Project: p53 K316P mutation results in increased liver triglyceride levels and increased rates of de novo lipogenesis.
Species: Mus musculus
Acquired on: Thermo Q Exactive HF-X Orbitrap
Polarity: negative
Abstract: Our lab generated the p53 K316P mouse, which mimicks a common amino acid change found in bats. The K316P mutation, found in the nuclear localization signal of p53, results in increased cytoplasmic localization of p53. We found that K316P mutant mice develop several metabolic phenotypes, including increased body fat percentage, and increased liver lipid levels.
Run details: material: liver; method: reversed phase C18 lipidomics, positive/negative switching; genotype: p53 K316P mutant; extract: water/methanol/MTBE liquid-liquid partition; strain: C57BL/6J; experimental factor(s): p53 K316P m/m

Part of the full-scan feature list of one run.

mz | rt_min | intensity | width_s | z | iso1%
1140.8650 | 14.11 | 2.0e5 | 8 | 2 | 142
286.9931 | 14.11 | 1.8e5 | 128 | - | -
1145.7420 | 14.11 | 1.8e5 | 11 | 1 | 98
1171.7558 | 14.11 | 1.4e5 | 8 | - | -
243.1796 | 14.11 | 1.2e5 | 11 | - | -
521.0233 | 14.11 | 1.2e5 | 8 | - | -
361.0101 | 14.11 | 1.2e5 | 7 | - | -
448.9861 | 14.11 | 9.4e4 | 15 | - | -
500.9983 | 14.11 | 9.2e4 | 18 | - | -
218.9881 | 14.11 | 7.6e4 | 10 | - | -
976.8362 | 14.13 | 7.0e5 | 5 | 1 | 64
1179.8822 | 14.13 | 1.6e5 | 8 | 2 | 106
433.0106 | 14.13 | 1.6e5 | 77 | - | -
389.0047 | 14.13 | 1.4e5 | 20 | - | -
1153.3641 | 14.13 | 1.4e5 | 7 | 2 | 175
499.0024 | 14.13 | 1.2e5 | 8 | - | -
337.0096 | 14.13 | 9.6e4 | 18 | - | -
700.4880 | 14.16 | 1.0e6 | 8 | 2 | 94
949.7508 | 14.16 | 6.3e5 | 7 | 1 | 51
1166.8787 | 14.16 | 2.6e5 | 8 | 2 | 93
1375.9659 | 14.16 | 2.1e5 | 12 | 1 | 57
331.0002 | 14.16 | 1.6e5 | 101 | - | -
418.9948 | 14.16 | 1.6e5 | 79 | - | -
291.0070 | 14.16 | 1.4e5 | 18 | - | -
535.5470 | 14.16 | 1.2e5 | 11 | - | -
509.0238 | 14.16 | 1.2e5 | 35 | - | -
344.9978 | 14.16 | 1.1e5 | 11 | - | -
280.9846 | 14.16 | 1.1e5 | 15 | - | -
346.9940 | 14.16 | 1.1e5 | 16 | - | -
262.9943 | 14.16 | 1.0e5 | 37 | - | -
559.0389 | 14.16 | 9.3e4 | 8 | - | -
1192.3883 | 14.16 | 9.2e4 | 5 | - | -
1502.0077 | 14.18 | 4.0e5 | 11 | 1 | 84
1506.0430 | 14.18 | 3.6e5 | 11 | 1 | 87
1466.9654 | 14.18 | 1.7e5 | 17 | - | -
435.0072 | 14.18 | 1.3e5 | 90 | - | -
383.0142 | 14.18 | 1.1e5 | 19 | - | -
331.0212 | 14.18 | 1.1e5 | 15 | - | -
541.0305 | 14.18 | 1.1e5 | 29 | - | -
753.0224 | 14.18 | 1.1e5 | 6 | - | -
485.0238 | 14.18 | 9.8e4 | 22 | - | -
489.0361 | 14.18 | 8.8e4 | 14 | - | -
349.0101 | 14.18 | 8.2e4 | 16 | - | -
352.9847 | 14.18 | 8.0e4 | 18 | - | -
478.9949 | 14.18 | 8.0e4 | 21 | - | -
425.0236 | 14.18 | 7.9e4 | 16 | - | -
379.0204 | 14.18 | 7.3e4 | 11 | - | -
1423.9633 | 14.20 | 1.0e6 | 11 | 1 | 96
1469.9450 | 14.20 | 3.0e5 | 12 | 1 | 103
978.8474 | 14.20 | 2.1e5 | 8 | - | -
341.0038 | 14.20 | 2.1e5 | 43 | - | -
342.1126 | 14.20 | 1.5e5 | 46 | - | -
683.0448 | 14.20 | 1.4e5 | 50 | - | -
977.7827 | 14.20 | 1.4e5 | 15 | - | -
368.9977 | 14.20 | 1.3e5 | 106 | - | -
355.0201 | 14.20 | 1.3e5 | 58 | - | -
533.0429 | 14.20 | 1.2e5 | 67 | - | -
495.0078 | 14.20 | 1.2e5 | 41 | - | -
483.0269 | 14.20 | 9.9e4 | 19 | - | -
672.4711 | 14.20 | 9.0e4 | 10 | - | -
354.2047 | 14.20 | 6.8e4 | 10 | - | -
1517.9670 | 14.22 | 1.5e5 | 8 | - | -
447.0075 | 14.22 | 1.4e5 | 90 | - | -
1500.9978 | 14.22 | 1.2e5 | 10 | - | -
567.0081 | 14.22 | 1.2e5 | 12 | - | -
503.0146 | 14.22 | 1.1e5 | 34 | - | -
404.9978 | 14.22 | 1.1e5 | 20 | - | -
434.9893 | 14.22 | 9.1e4 | 12 | - | -
507.0078 | 14.22 | 8.3e4 | 15 | - | -
413.0240 | 14.22 | 8.2e4 | 23 | - | -
301.0093 | 14.22 | 7.7e4 | 15 | - | -
459.0463 | 14.22 | 6.7e4 | 19 | - | -
1121.9218 | 14.25 | 5.7e5 | 10 | 1 | 95
863.5453 | 14.25 | 4.0e5 | 10 | 1 | 36
885.5516 | 14.25 | 3.2e5 | 17 | 1 | 40
332.9979 | 14.25 | 1.7e5 | 75 | - | -
246.9999 | 14.25 | 1.5e5 | 25 | - | -
855.5971 | 14.25 | 1.5e5 | 14 | - | -
302.2211 | 14.25 | 1.4e5 | 16 | - | -
377.0043 | 14.25 | 1.2e5 | 27 | - | -
377.0863 | 14.25 | 1.1e5 | 11 | - | -
325.0090 | 14.25 | 1.0e5 | 11 | - | -
1217.8344 | 14.25 | 1.0e5 | 29 | - | -
927.9485 | 14.27 | 2.4e5 | 5 | - | -
1442.0126 | 14.27 | 1.6e5 | 8 | 1 | 76
236.9957 | 14.27 | 1.6e5 | 57 | - | -
1163.8944 | 14.27 | 1.5e5 | 5 | - | -
1415.9960 | 14.27 | 1.3e5 | 7 | - | -
517.0110 | 14.27 | 1.1e5 | 53 | - | -
439.0199 | 14.27 | 1.0e5 | 27 | - | -
475.0391 | 14.27 | 9.8e4 | 12 | - | -
305.0227 | 14.27 | 9.3e4 | 14 | - | -
497.0048 | 14.27 | 9.2e4 | 24 | - | -
954.8517 | 14.29 | 5.0e5 | 5 | 1 | 72
1035.8853 | 14.29 | 4.3e5 | 5 | 1 | 74
990.8519 | 14.29 | 2.5e5 | 5 | - | -
397.2269 | 14.29 | 2.4e5 | 15 | - | -
952.7714 | 14.29 | 1.8e5 | 15 | - | -
780.7462 | 14.29 | 1.5e5 | 5 | - | -
1185.8345 | 14.29 | 1.1e5 | 16 | - | -
319.0002 | 14.29 | 1.1e5 | 78 | - | -
551.0341 | 14.29 | 1.1e5 | 33 | - | -
669.0538 | 14.29 | 1.1e5 | 39 | - | -
1086.8803 | 14.29 | 1.1e5 | 5 | - | -
605.6245 | 14.29 | 1.0e5 | 5 | - | -
545.0047 | 14.29 | 1.0e5 | 19 | - | -
427.0197 | 14.29 | 9.4e4 | 19 | - | -
524.9981 | 14.29 | 9.0e4 | 26 | - | -
495.0455 | 14.29 | 8.1e4 | 10 | - | -
401.0419 | 14.29 | 7.7e4 | 16 | - | -
928.8350 | 14.31 | 5.7e5 | 10 | 1 | 67
1009.8702 | 14.31 | 5.0e5 | 5 | - | -
902.8196 | 14.31 | 3.7e5 | 8 | 1 | 83
863.5009 | 14.31 | 2.4e5 | 16 | - | -
549.5625 | 14.31 | 1.5e5 | 12 | - | -
413.0042 | 14.31 | 1.4e5 | 105 | - | -
399.0070 | 14.31 | 1.3e5 | 31 | - | -
458.9893 | 14.31 | 1.1e5 | 25 | - | -
465.0172 | 14.31 | 1.1e5 | 44 | - | -
409.3116 | 14.31 | 1.0e5 | 50 | - | -
361.0100 | 14.31 | 1.0e5 | 12 | - | -
584.9982 | 14.31 | 9.7e4 | 12 | - | -
439.0392 | 14.31 | 8.3e4 | 27 | - | -
252.9903 | 14.31 | 7.5e4 | 21 | - | -
308.9978 | 14.34 | 1.4e5 | 72 | - | -
374.9880 | 14.34 | 1.3e5 | 8 | - | -
267.1440 | 14.34 | 1.1e5 | 15 | - | -
407.0130 | 14.34 | 1.1e5 | 43 | - | -
493.0109 | 14.34 | 1.0e5 | 20 | - | -
330.9817 | 14.34 | 9.5e4 | 12 | - | -
323.0134 | 14.36 | 1.3e5 | 94 | - | -
565.0497 | 14.36 | 1.2e5 | 29 | - | -
386.9887 | 14.36 | 1.1e5 | 33 | - | -
491.0140 | 14.36 | 1.1e5 | 40 | - | -
232.9842 | 14.36 | 9.3e4 | 25 | - | -
349.0100 | 14.36 | 7.5e4 | 5 | - | -
1405.0000 | 14.38 | 1.1e6 | 16 | 1 | 45
375.0068 | 14.38 | 1.3e5 | 39 | - | -
927.7677 | 14.41 | 9.9e5 | 7 | 1 | 63
305.0025 | 14.41 | 1.3e5 | 25 | - | -
477.0165 | 14.41 | 1.2e5 | 11 | - | -
499.0018 | 14.41 | 1.0e5 | 18 | - | -
427.0012 | 14.41 | 7.7e4 | 8 | - | -
283.2644 | 14.41 | 6.4e4 | 10 | - | -
701.4944 | 14.43 | 8.7e5 | 10 | 2 | 84
714.5030 | 14.43 | 5.9e5 | 10 | 2 | 50
953.7812 | 14.43 | 1.8e5 | 16 | - | -
728.0130 | 14.43 | 1.7e5 | 9 | - | -
1109.9217 | 14.43 | 1.6e5 | 5 | - | -
740.5199 | 14.43 | 1.2e5 | 22 | - | -
439.0013 | 14.43 | 1.2e5 | 44 | - | -
559.0392 | 14.43 | 1.1e5 | 12 | - | -
218.9880 | 14.43 | 9.4e4 | 23 | - | -
1004.8670 | 14.45 | 6.0e5 | 7 | 1 | 68
862.5411 | 14.45 | 1.5e5 | 7 | - | -
531.0270 | 14.45 | 1.1e5 | 49 | - | -
469.0103 | 14.45 | 1.1e5 | 70 | - | -
428.9980 | 14.45 | 1.1e5 | 58 | - | -
754.0279 | 14.45 | 1.1e5 | 8 | - | -
409.0103 | 14.45 | 9.9e4 | 20 | - | -
303.0070 | 14.45 | 8.8e4 | 29 | - | -
744.5543 | 14.45 | 7.6e4 | 11 | - | -
863.5457 | 14.47 | 4.8e5 | 9 | 1 | 35
1083.9066 | 14.47 | 4.0e5 | 5 | 1 | 50
1432.0173 | 14.47 | 2.9e5 | 15 | - | -
916.8357 | 14.47 | 2.0e5 | 7 | - | -
489.0169 | 14.47 | 1.1e5 | 46 | - | -
399.0262 | 14.47 | 1.1e5 | 43 | - | -
393.0164 | 14.47 | 8.7e4 | 20 | - | -
709.1059 | 14.47 | 5.8e4 | 11 | - | -
1458.0351 | 14.50 | 2.5e5 | 12 | - | -
1424.9672 | 14.50 | 1.4e5 | 9 | - | -
382.9950 | 14.50 | 1.3e5 | 86 | - | -
456.9920 | 14.50 | 1.2e5 | 44 | - | -
387.0260 | 14.50 | 1.2e5 | 85 | - | -
276.9912 | 14.50 | 1.1e5 | 38 | - | -
480.9918 | 14.50 | 1.1e5 | 14 | - | -
344.9975 | 14.50 | 9.8e4 | 20 | - | -
1666.9576 | 14.50 | 9.5e4 | 30 | - | -
264.1585 | 14.50 | 8.8e4 | 19 | - | -
449.0232 | 14.50 | 8.5e4 | 9 | - | -
579.0501 | 14.50 | 8.4e4 | 19 | - | -
287.0121 | 14.50 | 7.1e4 | 25 | - | -
1426.9839 | 14.52 | 3.6e5 | 11 | - | -
1508.0564 | 14.52 | 3.2e5 | 11 | 1 | 115
519.0267 | 14.52 | 1.5e5 | 50 | - | -
855.5972 | 14.52 | 1.5e5 | 8 | - | -
563.5781 | 14.52 | 1.5e5 | 7 | - | -
389.0045 | 14.52 | 1.4e5 | 47 | - | -
379.0007 | 14.52 | 1.4e5 | 43 | - | -
511.0015 | 14.52 | 1.1e5 | 8 | - | -
369.0360 | 14.52 | 1.1e5 | 7 | - | -
419.0130 | 14.52 | 1.1e5 | 37 | - | -
861.6204 | 14.52 | 1.1e5 | 12 | - | -
511.0396 | 14.52 | 1.1e5 | 35 | - | -
377.0044 | 14.52 | 1.0e5 | 25 | - | -
466.9949 | 14.52 | 9.7e4 | 47 | - | -
561.0376 | 14.52 | 9.5e4 | 16 | - | -
214.9934 | 14.52 | 9.4e4 | 51 | - | -
513.0173 | 14.52 | 9.2e4 | 8 | - | -
